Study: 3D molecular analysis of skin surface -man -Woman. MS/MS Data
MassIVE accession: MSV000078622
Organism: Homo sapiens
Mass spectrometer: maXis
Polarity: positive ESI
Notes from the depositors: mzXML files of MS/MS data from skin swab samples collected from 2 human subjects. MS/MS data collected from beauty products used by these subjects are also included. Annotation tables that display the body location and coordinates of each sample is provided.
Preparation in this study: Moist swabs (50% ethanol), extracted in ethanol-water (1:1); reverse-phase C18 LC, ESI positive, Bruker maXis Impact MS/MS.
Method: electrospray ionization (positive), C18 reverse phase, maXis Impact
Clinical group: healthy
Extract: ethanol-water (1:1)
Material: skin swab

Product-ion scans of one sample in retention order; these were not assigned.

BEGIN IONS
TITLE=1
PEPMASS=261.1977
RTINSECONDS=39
245.148 28
244.230 17
243.931 17
243.136 100
242.150 24
220.932 33
203.135 25
200.095 30
197.119 21
190.133 28
175.088 29
173.132 30
169.198 26
165.115 20
164.984 21
132.081 29
126.095 14
END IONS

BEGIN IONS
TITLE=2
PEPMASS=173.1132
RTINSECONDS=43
171.136 75
171.066 58
170.978 58
167.007 65
161.137 25
157.999 67
155.104 84
145.049 85
113.082 100
100.117 29
100.068 45
END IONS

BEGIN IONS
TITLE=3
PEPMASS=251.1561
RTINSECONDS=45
249.225 73
249.068 52
249.036 93
235.212 73
235.120 65
235.099 75
233.132 62
223.105 78
205.011 45
178.927 73
178.084 75
176.975 90
173.037 100
171.113 53
167.089 52
166.086 92
159.067 68
158.958 92
157.103 58
152.029 87
117.072 72
107.086 68
END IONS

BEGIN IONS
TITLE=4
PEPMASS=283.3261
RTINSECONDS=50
281.120 68
267.197 58
265.213 60
263.201 83
257.249 75
246.190 66
246.077 79
243.229 75
237.010 85
236.275 100
231.140 83
226.112 96
191.984 60
181.153 57
181.020 72
178.131 83
173.152 64
167.002 64
138.023 83
121.102 79
104.133 92
103.054 57
END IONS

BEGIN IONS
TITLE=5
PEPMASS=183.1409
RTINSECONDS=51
167.107 24
165.090 33
165.045 23
164.055 26
162.997 28
159.966 24
157.095 22
157.078 22
156.913 24
155.037 27
155.012 23
144.989 21
141.958 100
140.977 20
140.043 21
129.035 23
125.058 24
124.052 26
111.104 28
103.054 33
97.970 25
93.058 26
END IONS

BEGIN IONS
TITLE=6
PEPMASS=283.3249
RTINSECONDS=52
281.167 77
267.067 82
257.253 94
244.958 86
243.230 69
228.970 66
227.041 68
225.108 89
223.124 100
223.064 66
207.177 60
193.986 61
183.804 47
181.164 61
164.920 94
151.124 8
126.100 55
125.986 97
94.034 47
END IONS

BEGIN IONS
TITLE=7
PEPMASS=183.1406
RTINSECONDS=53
181.082 44
181.057 58
167.110 46
167.012 41
165.998 52
165.911 44
165.089 56
165.061 47
164.984 34
159.966 55
155.069 43
145.930 63
143.961 49
142.957 38
141.959 76
137.073 56
128.985 100
123.077 48
116.932 48
111.127 39
108.087 40
107.047 34
END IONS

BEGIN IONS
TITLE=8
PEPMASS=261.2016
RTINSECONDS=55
245.120 32
245.076 40
244.118 64
243.158 29
243.090 26
241.996 43
240.796 31
213.085 29
206.130 41
205.085 37
205.017 41
192.798 27
164.009 43
151.010 34
144.903 23
140.081 34
135.053 30
132.099 100
132.077 28
131.050 31
130.051 37
112.027 29
END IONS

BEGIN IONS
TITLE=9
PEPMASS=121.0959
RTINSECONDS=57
105.066 100
103.961 94
END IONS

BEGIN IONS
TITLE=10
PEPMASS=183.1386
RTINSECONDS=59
181.080 55
170.048 56
167.980 45
166.003 55
165.010 38
159.968 43
157.992 44
153.120 43
147.081 47
147.048 71
142.960 65
141.961 60
141.862 38
137.061 44
128.983 95
125.061 57
123.079 48
123.044 39
119.053 46
112.029 57
100.989 47
97.970 100
END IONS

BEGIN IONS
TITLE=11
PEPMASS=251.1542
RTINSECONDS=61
249.153 78
249.105 86
235.084 29
232.070 69
217.145 43
215.126 50
211.979 100
204.952 83
202.067 72
177.916 67
175.989 83
107.047 72
100.993 93
END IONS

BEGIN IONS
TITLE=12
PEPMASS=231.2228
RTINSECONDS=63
229.152 54
229.115 39
229.084 21
226.762 18
211.110 31
209.979 22
209.057 27
208.980 19
192.989 19
183.113 100
173.095 18
157.992 19
146.045 16
145.932 24
144.956 19
135.962 25
118.086 42
117.946 24
117.081 19
116.070 23
115.906 22
105.031 24
END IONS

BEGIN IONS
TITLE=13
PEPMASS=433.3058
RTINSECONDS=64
431.087 40
410.219 12
401.735 23
395.272 42
387.257 48
370.034 42
368.187 36
281.147 52
227.085 54
209.069 57
205.097 54
205.063 48
188.074 100
174.988 37
146.065 53
141.934 28
END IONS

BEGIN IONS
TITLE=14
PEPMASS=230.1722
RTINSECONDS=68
216.105 59
213.110 79
210.060 75
186.958 93
185.163 71
184.141 100
184.117 55
183.963 82
183.116 80
172.174 86
163.938 71
158.969 70
155.032 54
153.044 61
151.040 89
136.066 82
128.949 73
119.089 75
118.083 96
116.086 95
116.068 84
98.097 80
END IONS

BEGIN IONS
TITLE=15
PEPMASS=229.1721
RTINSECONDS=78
227.164 16
227.073 18
202.124 15
199.004 16
188.116 22
186.963 14
185.169 17
184.116 28
183.112 100
152.117 22
143.875 20
139.119 15
138.086 20
128.955 21
126.098 18
125.101 21
119.018 19
118.085 26
116.073 31
99.049 17
97.988 14
95.978 21
END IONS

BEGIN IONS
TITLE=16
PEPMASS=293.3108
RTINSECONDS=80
291.221 59
291.097 58
278.115 43
277.118 57
276.085 51
256.133 47
252.092 45
248.964 46
246.896 60
245.061 67
236.116 52
227.196 47
218.899 55
183.096 43
182.079 67
182.030 46
181.084 43
166.082 46
162.063 65
161.134 100
160.131 45
109.099 43
END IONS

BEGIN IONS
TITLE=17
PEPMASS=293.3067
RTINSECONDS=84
283.035 45
277.133 35
245.057 39
231.106 45
202.891 57
182.076 60
180.080 75
168.918 63
161.056 49
160.129 100
143.131 64
139.037 56
135.002 27
131.105 51
114.057 60
85.951 34
END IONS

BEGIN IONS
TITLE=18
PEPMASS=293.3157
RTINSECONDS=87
291.154 33
291.079 42
282.914 51
273.254 46
273.021 50
249.139 43
248.048 17
247.102 57
245.188 42
231.103 37
205.011 43
181.094 60
161.159 55
161.131 58
160.132 100
119.083 58
112.870 48
112.113 55
111.120 75
END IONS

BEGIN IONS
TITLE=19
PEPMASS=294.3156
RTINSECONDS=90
277.113 27
276.154 22
256.949 33
255.232 34
253.880 26
250.968 28
239.110 21
237.025 26
229.084 37
218.940 40
208.060 37
206.044 44
205.028 26
188.001 34
182.070 30
176.034 26
166.080 36
165.048 22
161.137 30
160.134 100
115.054 31
112.117 30
END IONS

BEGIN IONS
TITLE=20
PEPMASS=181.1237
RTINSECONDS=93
179.078 60
165.086 46
159.972 49
156.097 72
152.968 38
146.033 56
145.001 35
144.125 26
141.961 100
137.054 64
122.101 8
122.059 85
END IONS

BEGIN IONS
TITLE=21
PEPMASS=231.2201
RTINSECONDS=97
229.156 92
229.103 100
229.012 53
213.125 43
210.074 54
208.974 49
195.101 44
193.111 51
193.020 66
188.083 47
182.998 49
158.956 42
147.985 65
143.951 44
142.962 49
139.075 48
128.947 80
116.069 44
113.962 51
106.036 45
105.035 56
97.972 43
END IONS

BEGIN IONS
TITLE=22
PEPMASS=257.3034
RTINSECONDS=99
255.125 46
239.146 100
237.208 51
237.150 41
221.028 47
215.199 47
214.933 36
213.913 37
213.006 43
212.052 57
199.046 38
196.092 34
195.099 49
195.068 43
191.183 47
188.004 33
173.150 43
169.985 45
150.133 47
133.089 62
110.066 44
97.065 45
END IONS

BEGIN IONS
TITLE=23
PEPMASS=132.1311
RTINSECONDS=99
122.625 36
113.962 100
98.513 49
89.507 45
END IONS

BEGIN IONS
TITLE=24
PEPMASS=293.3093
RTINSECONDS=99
291.082 49
282.012 68
273.219 64
273.005 67
271.990 59
256.057 100
252.952 28
232.027 58
221.029 67
201.960 75
185.058 7
169.130 47
169.052 72
167.851 45
160.131 76
147.047 54
140.045 53
139.038 55
133.063 53
123.042 54
121.028 49
78.903 51
END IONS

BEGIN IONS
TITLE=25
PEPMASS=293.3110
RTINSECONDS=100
291.151 35
247.108 26
207.068 34
179.070 45
165.055 35
161.137 28
160.131 100
144.996 38
143.150 15
143.071 25
141.121 26
140.038 37
139.037 24
137.080 30
136.077 38
123.042 33
117.937 30
102.088 22
END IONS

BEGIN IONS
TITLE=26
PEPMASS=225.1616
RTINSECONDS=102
223.168 48
223.092 100
223.067 39
207.102 37
206.084 42
205.014 38
201.965 41
200.007 28
199.004 36
190.171 53
184.974 57
181.044 46
167.051 25
163.098 30
156.978 11
152.964 41
141.955 34
136.982 45
END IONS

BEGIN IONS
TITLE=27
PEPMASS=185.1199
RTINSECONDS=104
183.099 100
174.054 37
173.197 26
170.050 31
169.081 26
167.111 30
167.066 29
166.997 29
166.101 36
165.093 31
159.965 37
156.849 33
144.075 28
142.962 29
141.956 25
131.975 27
128.986 25
123.117 22
123.079 45
118.966 21
113.966 34
104.068 21
END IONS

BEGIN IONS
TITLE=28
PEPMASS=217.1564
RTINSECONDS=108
215.135 80
215.115 14
215.091 88
201.107 58
201.067 40
199.108 100
183.099 78
183.074 62
181.087 66
174.988 62
159.097 82
155.072 89
145.080 65
129.099 49
123.075 23
END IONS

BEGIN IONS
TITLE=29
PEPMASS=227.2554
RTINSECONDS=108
225.168 33
225.108 100
209.158 23
208.106 27
201.853 16
201.127 28
184.915 30
180.060 29
170.134 33
157.990 31
151.034 40
128.954 23
116.073 30
99.962 14
98.964 23
95.087 23
93.055 28
85.036 29
END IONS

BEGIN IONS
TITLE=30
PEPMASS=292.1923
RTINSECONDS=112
269.169 28
207.066 24
206.004 27
191.106 23
188.081 27
181.076 28
179.023 29
175.030 34
167.059 22
166.084 61
163.037 23
160.134 22
148.046 27
147.039 42
143.043 22
140.041 22
139.039 100
136.147 29
130.061 23
107.047 22
103.050 26
97.994 22
END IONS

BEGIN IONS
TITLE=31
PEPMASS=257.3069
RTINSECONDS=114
255.122 49
224.019 32
223.070 41
219.064 41
218.028 51
215.208 46
199.088 100
193.097 29
179.070 58
158.871 48
149.946 56
146.990 56
137.057 56
121.100 46
END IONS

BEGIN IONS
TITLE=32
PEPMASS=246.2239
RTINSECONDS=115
219.052 41
208.009 28
189.076 40
187.091 51
187.037 61
186.077 47
185.107 45
185.077 100
185.055 51
178.879 5
158.954 40
157.937 45
151.042 51
147.110 46
130.007 54
END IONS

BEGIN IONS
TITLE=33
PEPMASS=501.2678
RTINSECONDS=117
499.099 63
494.681 21
456.119 84
430.988 57
413.248 66
411.244 55
407.090 66
388.967 73
376.938 70
337.158 95
327.213 88
325.652 61
313.116 100
261.036 70
248.120 46
247.992 80
184.101 71
126.167 11
120.084 11
113.021 64
END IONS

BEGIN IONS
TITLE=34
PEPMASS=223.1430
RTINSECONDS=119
221.078 92
209.092 75
207.140 92
207.057 71
206.033 79
205.094 69
204.994 77
203.041 65
193.881 77
191.183 85
189.051 67
182.977 92
179.046 100
175.080 89
171.124 79
169.110 73
163.098 89
145.083 71
126.865 69
118.065 62
112.989 92
99.000 75
END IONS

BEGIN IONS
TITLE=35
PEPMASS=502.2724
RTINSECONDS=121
500.158 37
460.166 56
445.107 43
435.162 76
431.260 61
421.934 80
414.049 50
410.099 80
382.670 91
379.085 100
310.095 98
293.871 81
268.069 72
185.093 80
172.101 70
137.057 78
END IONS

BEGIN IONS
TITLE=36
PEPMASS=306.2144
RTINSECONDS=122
289.135 41
289.030 45
282.340 53
262.153 49
259.127 42
251.025 45
250.055 70
249.103 100
244.993 40
242.064 41
237.890 49
232.828 18
232.036 48
199.058 42
185.023 47
172.052 66
141.067 47
138.063 52
131.003 60
115.087 64
98.976 55
END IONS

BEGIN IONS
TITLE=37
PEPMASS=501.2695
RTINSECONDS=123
499.108 41
417.162 59
343.137 75
319.847 83
317.172 10
297.142 33
273.111 62
271.026 64
258.989 70
210.161 59
190.062 83
186.083 75
184.966 75
137.078 100
END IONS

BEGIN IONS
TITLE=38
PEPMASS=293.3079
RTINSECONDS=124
291.086 100
273.213 23
255.227 20
255.062 23
253.073 24
239.120 27
234.081 18
225.141 26
205.026 21
179.071 17
166.085 26
165.057 30
161.061 39
160.133 61
146.058 21
143.050 21
139.039 64
126.158 22
123.044 22
120.073 19
119.044 18
111.040 25
END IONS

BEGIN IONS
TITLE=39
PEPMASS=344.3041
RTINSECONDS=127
337.157 38
329.215 45
328.189 30
327.189 34
325.092 34
324.192 31
310.172 37
289.981 38
283.193 33
283.059 41
247.309 29
221.142 33
212.092 30
200.143 38
199.052 30
185.078 100
181.054 37
154.062 34
153.055 82
139.039 42
125.059 38
97.029 28
END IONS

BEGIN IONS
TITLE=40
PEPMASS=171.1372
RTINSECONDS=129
169.049 100
157.138 50
154.963 43
142.983 41
141.052 60
125.096 43
112.045 30
111.081 55
109.029 63
END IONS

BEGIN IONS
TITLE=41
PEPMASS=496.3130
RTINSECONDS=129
494.162 27
390.097 36
372.146 28
354.805 29
347.127 43
323.079 33
304.079 36
295.159 26
246.049 29
236.098 28
228.093 28
227.090 32
215.024 26
209.074 49
185.079 100
178.065 31
170.063 30
159.072 28
153.059 58
139.075 37
133.048 29
126.062 29
END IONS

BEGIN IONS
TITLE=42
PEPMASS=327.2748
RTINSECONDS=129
325.151 50
325.103 39
314.255 40
286.279 31
285.717 13
285.275 33
284.980 15
283.816 23
283.059 16
268.069 100
239.144 38
236.162 16
215.137 29
212.081 40
211.160 36
182.089 40
177.108 35
147.035 28
133.877 14
133.084 40
END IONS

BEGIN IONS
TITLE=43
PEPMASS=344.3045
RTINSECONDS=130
329.062 26
328.198 39
328.084 21
327.199 100
301.877 26
299.115 22
283.149 22
253.082 21
190.048 21
185.079 82
177.111 28
177.058 22
154.057 20
153.056 19
145.011 24
133.082 19
132.066 23
128.040 21
125.052 21
116.962 18
93.033 19
87.078 19
END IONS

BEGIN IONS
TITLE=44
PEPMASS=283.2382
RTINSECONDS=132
281.135 75
281.097 100
270.110 61
267.151 77
264.238 63
225.051 74
223.100 75
221.077 79
207.065 75
204.129 74
197.111 77
194.086 67
186.091 75
185.085 56
177.103 61
166.070 88
139.108 63
133.086 91
123.079 63
123.022 83
116.064 68
109.041 81
END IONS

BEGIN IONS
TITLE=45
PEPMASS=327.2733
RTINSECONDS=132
325.161 61
325.099 100
285.283 39
283.116 36
280.152 52
267.265 54
241.164 57
239.147 55
221.139 57
208.066 93
195.085 51
185.093 85
183.130 64
177.108 54
173.147 64
145.044 77
134.086 45
133.095 58
125.005 68
120.081 67
117.059 75
109.056 59
END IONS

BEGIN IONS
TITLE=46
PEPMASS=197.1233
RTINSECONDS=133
195.121 26
195.091 37
181.097 37
180.071 33
178.110 34
178.092 32
174.972 40
163.854 31
163.075 10
158.959 37
153.042 36
151.037 100
137.052 20
136.041 36
133.084 39
125.057 40
123.044 26
107.047 26
END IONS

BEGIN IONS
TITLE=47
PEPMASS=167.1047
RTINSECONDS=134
161.023 43
152.036 43
151.054 67
149.963 47
149.113 100
146.975 49
141.053 39
133.031 72
125.061 50
123.112 57
123.041 43
121.074 43
110.976 51
80.084 57
END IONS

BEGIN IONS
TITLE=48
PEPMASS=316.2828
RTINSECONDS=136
299.105 53
281.102 96
269.106 42
257.131 42
251.085 62
237.224 38
233.138 38
231.064 39
227.184 38
227.092 100
210.080 43
209.083 40
206.056 36
201.140 39
199.184 36
197.080 36
187.118 45
185.080 44
159.117 37
135.049 36
111.108 37
83.915 38
END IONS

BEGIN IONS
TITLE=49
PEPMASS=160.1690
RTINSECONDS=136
141.962 54
139.982 63
132.959 73
128.074 100
116.109 79
97.971 65
83.099 69
END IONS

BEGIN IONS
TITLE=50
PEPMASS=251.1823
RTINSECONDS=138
249.105 66
242.116 52
235.159 49
232.075 60
211.979 45
207.059 54
207.039 19
194.987 45
192.078 30
182.086 100
174.143 67
171.066 75
135.083 37
102.860 78
END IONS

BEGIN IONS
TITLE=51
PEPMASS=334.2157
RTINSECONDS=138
318.111 41
317.100 49
285.014 37
260.078 36
256.072 44
223.064 52
214.053 55
205.094 45
189.072 40
188.070 100
184.849 40
168.068 36
167.069 95
159.092 76
148.033 36
146.076 48
146.060 38
145.085 38
137.054 37
136.070 39
122.035 36
115.054 44
END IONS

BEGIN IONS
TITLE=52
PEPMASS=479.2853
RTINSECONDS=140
476.228 32
447.227 29
317.118 32
311.114 31
299.114 45
281.101 90
263.092 26
251.090 31
227.090 58
209.080 100
205.045 30
197.081 65
194.245 30
186.085 43
185.081 57
184.927 30
182.089 26
153.053 60
151.063 26
145.051 43
133.044 42
97.031 35
END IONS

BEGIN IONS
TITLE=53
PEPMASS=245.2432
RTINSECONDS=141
243.163 22
243.136 70
229.197 50
229.146 21
223.970 22
221.073 46
215.137 38
211.131 37
210.059 42
197.130 100
196.142 23
193.117 40
190.000 28
187.096 51
185.109 32
175.793 29
144.094 18
133.101 26
132.100 40
129.055 41
126.966 41
123.125 13
END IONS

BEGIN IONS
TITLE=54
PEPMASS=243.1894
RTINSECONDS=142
241.139 47
241.114 10
241.079 14
229.140 18
227.138 23
227.057 18
226.123 13
225.115 18
224.140 27
211.133 17
207.099 14
197.126 100
196.117 27
185.079 15
183.100 17
169.088 18
167.114 21
144.108 20
136.075 16
132.103 12
128.033 18
92.043 15
END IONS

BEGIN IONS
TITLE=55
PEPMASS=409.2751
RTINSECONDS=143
407.220 57
401.207 100
365.150 54
364.978 56
362.920 76
352.162 80
344.049 74
319.108 81
318.061 63
311.058 61
297.191 60
279.174 63
278.157 64
239.093 71
233.164 61
211.101 64
201.120 63
185.163 71
158.916 70
147.076 54
118.092 67
104.052 56
END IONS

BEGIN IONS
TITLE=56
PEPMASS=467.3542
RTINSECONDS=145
465.056 77
443.234 70
397.738 82
332.118 77
305.138 84
296.122 74
281.052 72
268.084 70
255.060 97
251.125 70
250.085 100
242.143 93
241.148 93
234.089 70
205.167 79
199.090 84
184.149 77
164.922 68
123.045 93
121.082 70
110.074 86
82.073 88
END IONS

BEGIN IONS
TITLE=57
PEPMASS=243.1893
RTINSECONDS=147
241.138 71
240.888 20
228.150 29
225.157 22
225.115 21
223.143 21
201.075 20
198.125 19
197.128 100
183.099 28
181.134 29
181.078 22
171.027 23
169.080 19
166.066 22
162.130 24
154.940 20
151.117 22
151.073 25
142.068 21
132.102 40
99.043 27
END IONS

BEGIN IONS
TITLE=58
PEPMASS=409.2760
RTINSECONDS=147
405.074 55
381.019 100
369.998 63
353.156 89
349.189 63
337.039 80
320.154 56
295.041 61
279.217 66
278.111 59
275.132 95
270.069 75
269.089 42
268.084 56
245.138 56
236.972 72
189.036 67
173.099 53
163.072 70
152.082 44
124.036 63
120.057 53
END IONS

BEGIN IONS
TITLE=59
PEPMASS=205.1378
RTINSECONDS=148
201.128 46
195.059 23
189.126 51
189.102 53
187.099 100
179.011 17
169.085 77
149.950 67
149.098 33
144.988 56
143.073 55
141.095 75
120.079 47
113.073 36
97.945 54
END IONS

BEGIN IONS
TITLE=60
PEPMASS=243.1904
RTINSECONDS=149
241.139 30
241.104 13
240.045 12
229.146 13
225.148 14
225.124 12
223.206 14
211.127 12
209.108 17
199.130 13
198.135 13
197.126 100
189.124 12
183.097 14
168.979 11
162.120 17
159.044 15
149.097 21
137.021 14
132.102 45
129.071 14
103.073 13
END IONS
